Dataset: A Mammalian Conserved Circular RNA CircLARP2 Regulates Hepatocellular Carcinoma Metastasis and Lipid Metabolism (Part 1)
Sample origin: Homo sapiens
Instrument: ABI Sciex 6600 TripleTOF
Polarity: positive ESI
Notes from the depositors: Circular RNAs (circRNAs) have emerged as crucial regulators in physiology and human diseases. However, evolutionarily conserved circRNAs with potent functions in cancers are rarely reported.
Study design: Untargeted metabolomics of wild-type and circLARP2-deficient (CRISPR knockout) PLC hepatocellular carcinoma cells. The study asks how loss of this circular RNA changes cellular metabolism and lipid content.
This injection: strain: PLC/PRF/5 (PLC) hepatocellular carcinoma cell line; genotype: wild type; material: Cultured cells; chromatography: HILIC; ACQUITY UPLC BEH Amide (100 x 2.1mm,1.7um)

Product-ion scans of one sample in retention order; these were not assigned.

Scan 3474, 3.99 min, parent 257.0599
83.048:333
84.048:333
84.057:666
109.050:666
110.047:333
111.019:333
112.032:333
112.041:333
113.028:333
113.046:333
115.031:999
137.050:666
138.043:666
154.067:666
181.052:666
189.094:666
214.093:666
214.112:666

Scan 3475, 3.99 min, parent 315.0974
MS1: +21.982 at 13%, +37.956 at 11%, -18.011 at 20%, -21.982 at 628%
137.066:500
165.113:500
166.060:500
270.064:999
270.076:999
297.075:500

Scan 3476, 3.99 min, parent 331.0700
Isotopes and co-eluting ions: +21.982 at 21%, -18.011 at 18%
98.979:999
269.104:500

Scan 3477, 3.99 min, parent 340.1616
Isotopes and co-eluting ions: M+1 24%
100.020:999
107.046:500
146.028:500
227.094:500
297.090:500

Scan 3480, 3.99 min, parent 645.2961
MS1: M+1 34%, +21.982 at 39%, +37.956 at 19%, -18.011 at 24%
283.002:96
283.016:96
286.990:193
287.007:96
365.314:48
385.255:96
385.274:96
385.291:48
403.267:48
403.293:48
465.238:330
627.279:48
643.256:48
645.289:999

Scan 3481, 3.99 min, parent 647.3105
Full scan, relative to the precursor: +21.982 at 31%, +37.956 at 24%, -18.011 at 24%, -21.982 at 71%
283.045:75
387.282:149
467.213:75
467.246:149
467.258:224
485.256:75
629.276:75
629.301:75
629.336:75
645.260:75
645.299:75
645.314:75
647.314:999

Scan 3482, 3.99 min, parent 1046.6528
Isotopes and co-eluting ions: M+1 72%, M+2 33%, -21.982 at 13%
647.293:999
647.325:999
1043.349:999

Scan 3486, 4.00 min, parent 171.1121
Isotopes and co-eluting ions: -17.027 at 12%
55.053:999
70.061:500
85.046:500
86.032:500
111.085:500
125.090:500

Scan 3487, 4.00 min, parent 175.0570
55.048:102
56.057:102
60.055:203
70.067:999
72.081:203
88.021:305
92.057:102
112.079:102
112.089:203
116.065:102
130.064:203
130.098:102
133.097:102

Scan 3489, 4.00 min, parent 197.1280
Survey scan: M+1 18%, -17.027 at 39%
67.051:163
82.062:653
84.083:327
96.991:163
109.070:163
114.034:163
134.095:163
151.121:999
152.922:163

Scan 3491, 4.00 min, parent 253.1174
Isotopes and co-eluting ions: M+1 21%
74.004:112
84.039:112
88.074:112
91.019:225
100.018:112
101.056:112
117.032:225
120.086:999
130.043:112
163.037:450

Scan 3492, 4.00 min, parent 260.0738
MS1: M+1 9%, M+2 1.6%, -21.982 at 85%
157.043:333
216.045:999

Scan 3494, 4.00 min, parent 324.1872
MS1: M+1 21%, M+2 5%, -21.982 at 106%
46.062:333
110.072:333
124.077:333
160.087:333
211.100:999
225.079:333

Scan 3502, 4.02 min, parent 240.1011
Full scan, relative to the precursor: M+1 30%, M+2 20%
84.042:500
98.961:500
98.972:500
119.040:500
139.084:999
178.071:500
179.070:500
180.079:500

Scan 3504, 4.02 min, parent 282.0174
282.216:999

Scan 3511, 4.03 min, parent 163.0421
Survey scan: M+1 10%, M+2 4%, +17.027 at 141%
58.993:500
84.079:500
108.039:500
135.055:999

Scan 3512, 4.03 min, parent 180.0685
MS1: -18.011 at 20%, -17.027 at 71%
45.033:333
55.019:333
60.989:666
91.023:666
106.064:666
116.033:666
135.105:999
152.068:333
165.071:333

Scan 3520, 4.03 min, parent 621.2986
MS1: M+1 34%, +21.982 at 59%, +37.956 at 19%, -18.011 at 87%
155.007:46
176.991:46
203.172:46
261.049:46
265.001:46
265.017:69
269.220:92
269.231:46
283.016:115
287.221:46
287.252:46
339.301:46
361.261:173
361.277:130
441.256:247
603.285:46
603.326:46
621.293:999

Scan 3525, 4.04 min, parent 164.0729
89.038:999
136.051:999

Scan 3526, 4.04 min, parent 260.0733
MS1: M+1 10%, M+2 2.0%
98.971:500
176.096:500
214.110:500
216.039:999

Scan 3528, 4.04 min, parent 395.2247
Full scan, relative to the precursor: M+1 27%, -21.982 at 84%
128.113:999
174.103:500
174.118:999
225.119:500
282.140:999
292.174:500
292.220:500
324.173:500

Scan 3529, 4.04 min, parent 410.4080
56.049:500
70.062:500
233.114:500
233.131:999
336.326:999
365.338:500
393.370:999

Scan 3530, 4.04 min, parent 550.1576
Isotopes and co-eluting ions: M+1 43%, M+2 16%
182.032:80
198.043:80
221.078:80
253.118:80
253.136:80
269.114:80
269.130:80
285.108:80
313.119:80
329.090:319
329.103:80
331.104:80
375.090:80
386.088:80
386.122:80
550.159:999

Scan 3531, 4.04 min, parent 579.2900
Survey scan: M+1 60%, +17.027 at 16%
121.096:333
135.123:333
155.012:999
245.226:333
263.229:333
299.043:333
317.070:333
337.249:333
337.277:999
337.301:666
425.271:333
561.266:333

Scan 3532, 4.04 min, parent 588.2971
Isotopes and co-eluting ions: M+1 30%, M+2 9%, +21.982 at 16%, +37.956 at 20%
184.074:200
327.298:200
328.267:200
328.293:200
351.065:200
429.230:200
457.180:200
475.214:999
475.232:599
475.248:200
558.257:200
570.220:200
570.253:200
570.277:200
570.297:200
570.320:200
586.457:200

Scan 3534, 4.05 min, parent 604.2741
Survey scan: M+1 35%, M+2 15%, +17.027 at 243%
259.247:28
317.058:28
327.283:113
327.293:85
327.313:28
335.074:28
341.300:57
459.286:28
491.174:28
491.183:28
574.220:28
574.243:28
574.284:28
604.276:999

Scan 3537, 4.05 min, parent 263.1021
60.057:72
70.065:999
94.059:72
104.044:72
120.080:217
130.062:289
132.042:145
132.052:72
144.070:72
157.075:572
158.050:145
158.059:217
168.076:72
175.091:456
203.084:72
204.089:145
221.129:145
221.145:72

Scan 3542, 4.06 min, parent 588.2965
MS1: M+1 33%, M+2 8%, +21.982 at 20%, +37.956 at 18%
327.288:23
328.280:46
328.305:46
339.280:69
362.135:23
429.210:23
475.202:46
475.229:46
570.287:46
570.327:46
586.488:23
588.299:999

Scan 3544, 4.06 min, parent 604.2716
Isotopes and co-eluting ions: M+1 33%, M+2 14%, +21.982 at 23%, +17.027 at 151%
327.272:19
327.293:38
339.272:19
342.305:19
415.292:19
419.254:19
491.192:19
491.224:19
551.286:19
569.304:19
574.213:19
574.280:38
604.276:999

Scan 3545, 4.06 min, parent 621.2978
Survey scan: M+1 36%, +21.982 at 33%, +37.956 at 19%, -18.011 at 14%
176.994:53
203.050:26
265.005:53
265.019:26
283.019:202
339.275:53
361.275:53
379.274:26
441.241:314
441.276:53
603.288:79
603.316:53
621.289:999

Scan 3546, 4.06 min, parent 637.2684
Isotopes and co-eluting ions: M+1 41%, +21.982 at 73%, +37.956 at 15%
298.997:999
438.229:999
457.168:999
457.189:999
457.231:999
619.280:999
619.301:999
619.350:999
635.240:999
635.297:999

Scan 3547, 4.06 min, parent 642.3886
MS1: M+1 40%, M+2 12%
341.175:46
637.261:46
642.383:999

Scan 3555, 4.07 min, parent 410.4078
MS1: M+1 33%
70.062:500
233.127:250
235.109:250
336.313:500
336.339:500
392.407:250
393.382:999
393.404:750

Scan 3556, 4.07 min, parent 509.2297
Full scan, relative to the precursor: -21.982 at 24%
294.142:81
294.159:81
479.232:81
491.211:81
491.239:81
509.235:999

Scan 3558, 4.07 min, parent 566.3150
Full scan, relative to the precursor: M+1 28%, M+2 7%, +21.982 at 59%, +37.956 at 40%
86.096:79
136.076:352
245.185:371
249.163:119
251.110:79
277.151:318
304.131:999
322.142:514
345.066:79
346.182:79
347.072:79
389.218:79
407.236:197
407.250:79
408.241:159
435.219:197
435.257:119
566.320:119

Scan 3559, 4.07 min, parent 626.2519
192.038:109
211.141:109
298.178:109
415.224:109
415.252:217
416.244:326
438.241:109
438.285:217
508.278:109
509.305:217
523.357:109
551.346:326
551.369:109
596.220:109
596.237:109
596.264:109
608.248:217
626.252:999

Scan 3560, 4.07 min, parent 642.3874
624.203:88
642.379:999

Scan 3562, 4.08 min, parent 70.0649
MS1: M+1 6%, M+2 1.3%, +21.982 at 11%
70.067:999

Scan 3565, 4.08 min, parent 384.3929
184.082:666
310.306:666
367.374:333
367.398:333
384.398:999

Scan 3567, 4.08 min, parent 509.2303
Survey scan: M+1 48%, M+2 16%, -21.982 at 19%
509.235:999

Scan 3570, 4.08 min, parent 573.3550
86.092:50
95.085:50
109.095:50
155.009:201
155.017:50
160.039:151
174.047:50
215.151:50
228.127:100
309.124:100
313.273:999
341.211:151
353.114:151
353.124:100
393.248:100
401.306:100
537.265:100
573.351:100

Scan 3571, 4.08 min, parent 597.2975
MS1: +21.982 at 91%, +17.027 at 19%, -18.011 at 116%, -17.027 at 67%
302.174:500
313.263:500
337.262:999
337.277:999
337.301:500
597.301:999

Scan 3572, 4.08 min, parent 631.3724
472.287:999
518.271:999
518.313:999

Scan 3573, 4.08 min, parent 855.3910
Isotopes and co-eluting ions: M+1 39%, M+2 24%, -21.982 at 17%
768.478:61
855.388:999

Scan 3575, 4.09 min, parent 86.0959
44.014:999

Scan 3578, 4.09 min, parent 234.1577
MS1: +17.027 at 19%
57.032:42
60.082:42
83.049:42
84.079:42
85.026:999
86.030:262
87.034:327
87.097:42
89.040:42
111.042:83
120.056:42
134.052:42
146.099:42
155.054:42
161.087:83
171.061:42

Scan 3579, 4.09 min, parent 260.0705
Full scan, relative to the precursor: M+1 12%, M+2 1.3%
112.043:200
155.061:200
216.034:400
216.049:599
260.074:999

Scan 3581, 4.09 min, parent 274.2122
72.083:749
84.078:999
129.096:250
144.096:250

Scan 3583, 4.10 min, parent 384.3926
184.059:200
184.074:599
204.026:200
204.040:200
228.108:200
271.114:200
310.306:599
310.330:400
339.353:200
367.350:200
367.374:400
384.395:999

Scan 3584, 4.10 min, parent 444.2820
72.082:500
161.125:500
166.084:999
185.090:500
211.149:500
299.031:500
330.154:500
384.400:500

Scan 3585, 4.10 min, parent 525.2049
339.280:999

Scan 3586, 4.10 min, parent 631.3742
518.264:999

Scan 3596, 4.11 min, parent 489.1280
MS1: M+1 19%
86.097:250
210.035:250
210.052:500
226.068:250
244.079:999
268.022:250
286.057:500
431.116:250
471.096:250
471.127:500

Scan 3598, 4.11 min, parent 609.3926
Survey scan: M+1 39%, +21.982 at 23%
169.122:115
197.115:230
197.135:460
211.132:115
249.046:115
265.035:230
268.144:115
268.174:460
300.188:115
308.203:230
310.197:115
399.264:909
399.287:342
407.259:345
450.307:230
478.307:345
478.325:230
609.388:999

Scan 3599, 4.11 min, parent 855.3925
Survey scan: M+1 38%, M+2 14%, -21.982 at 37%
855.400:999
855.498:30

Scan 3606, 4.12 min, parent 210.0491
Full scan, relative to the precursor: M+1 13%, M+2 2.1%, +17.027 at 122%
59.047:999
70.061:999
88.071:999
106.082:999
118.062:999
120.085:999

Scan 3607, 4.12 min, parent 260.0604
216.036:999
216.057:999

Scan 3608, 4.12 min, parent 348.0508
136.059:999
247.008:999
330.059:999

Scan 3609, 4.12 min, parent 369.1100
67.982:118
137.064:59
158.029:59
160.040:236
160.054:295
186.011:59
204.032:999
369.113:118

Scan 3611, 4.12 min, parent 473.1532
120.093:100
138.042:100
138.055:399
138.068:100
148.031:100
166.096:100
168.060:100
204.095:199
226.071:399
244.079:199
252.060:299
270.076:498
312.083:199
372.097:299
372.137:199
437.124:199
437.141:299
455.148:999

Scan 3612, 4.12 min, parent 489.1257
86.096:80
210.037:80
210.054:239
260.058:80
268.043:80
286.062:80
370.080:80
388.062:80
431.087:80
471.112:80
489.130:999

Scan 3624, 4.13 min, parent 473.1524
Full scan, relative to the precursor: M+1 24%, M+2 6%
208.042:27
211.034:27
226.062:81
244.085:81
252.060:171
270.087:167
312.070:54
312.090:54
312.103:54
354.102:81
354.112:54
372.091:81
372.127:107
437.129:107
437.153:54
455.154:358
455.184:80
473.157:999

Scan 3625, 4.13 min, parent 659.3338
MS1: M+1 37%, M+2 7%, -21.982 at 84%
265.035:7
473.157:7
542.270:7
542.332:7
570.280:20
588.286:14
588.313:14
599.126:7
629.297:7
629.339:7
641.293:7
641.332:7
657.248:14
657.273:7
657.316:14
659.343:999

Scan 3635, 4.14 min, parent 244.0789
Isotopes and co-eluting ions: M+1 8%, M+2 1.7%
85.030:240
112.052:120
112.062:60
114.061:60
120.077:60
124.031:180
124.039:120
143.029:300
148.035:120
157.013:60
226.066:999

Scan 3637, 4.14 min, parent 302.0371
80.948:999
86.096:67
124.030:67
159.094:67
226.062:67
244.066:134
244.088:67

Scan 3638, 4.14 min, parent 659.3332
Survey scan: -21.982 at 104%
455.112:8
501.262:8
527.063:8
542.279:8
542.309:8
570.276:15
570.303:8
588.282:23
629.307:15
641.322:15
641.357:8
657.270:8
657.291:15
657.320:15
659.343:999

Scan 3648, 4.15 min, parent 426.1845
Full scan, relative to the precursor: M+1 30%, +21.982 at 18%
118.067:13
126.058:11
132.076:11
138.056:55
144.086:15
146.058:78
159.085:32
168.065:38
186.076:25
188.071:999
204.085:44
205.096:152

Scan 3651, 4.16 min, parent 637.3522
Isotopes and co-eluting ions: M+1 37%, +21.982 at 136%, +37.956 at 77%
136.072:228
227.164:228
227.179:137
244.079:593
244.090:182
249.152:137
277.146:137
304.136:553
316.220:137
322.140:917
364.178:137
390.216:137
407.233:451
435.234:999
503.284:182
520.310:548
530.298:361
548.294:772

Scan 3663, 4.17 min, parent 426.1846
118.062:14
126.053:11
138.056:46
144.059:11
144.079:18
146.060:104
159.096:20
168.061:35
186.078:27
188.069:999
204.086:77
205.097:150

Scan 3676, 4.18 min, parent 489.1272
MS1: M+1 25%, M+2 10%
267.999:34
268.017:34
281.005:34
284.986:34
286.045:34
358.116:34
471.099:67
471.114:34
471.142:67
487.595:34
489.126:999

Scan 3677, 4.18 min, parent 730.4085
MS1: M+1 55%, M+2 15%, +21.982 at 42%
316.160:111
415.226:111
415.249:332
486.280:111
486.293:111
489.104:111
512.302:111
526.076:111
625.333:111
625.379:332
625.397:111
730.411:999

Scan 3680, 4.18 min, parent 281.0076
44.048:666
45.031:333
58.066:666
59.064:999
60.081:999
104.107:666
136.076:666
136.084:333

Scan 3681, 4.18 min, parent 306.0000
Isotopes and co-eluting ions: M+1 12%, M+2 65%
84.655:38
84.912:999
174.038:115
177.988:38

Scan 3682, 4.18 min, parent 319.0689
96.921:999
120.083:500
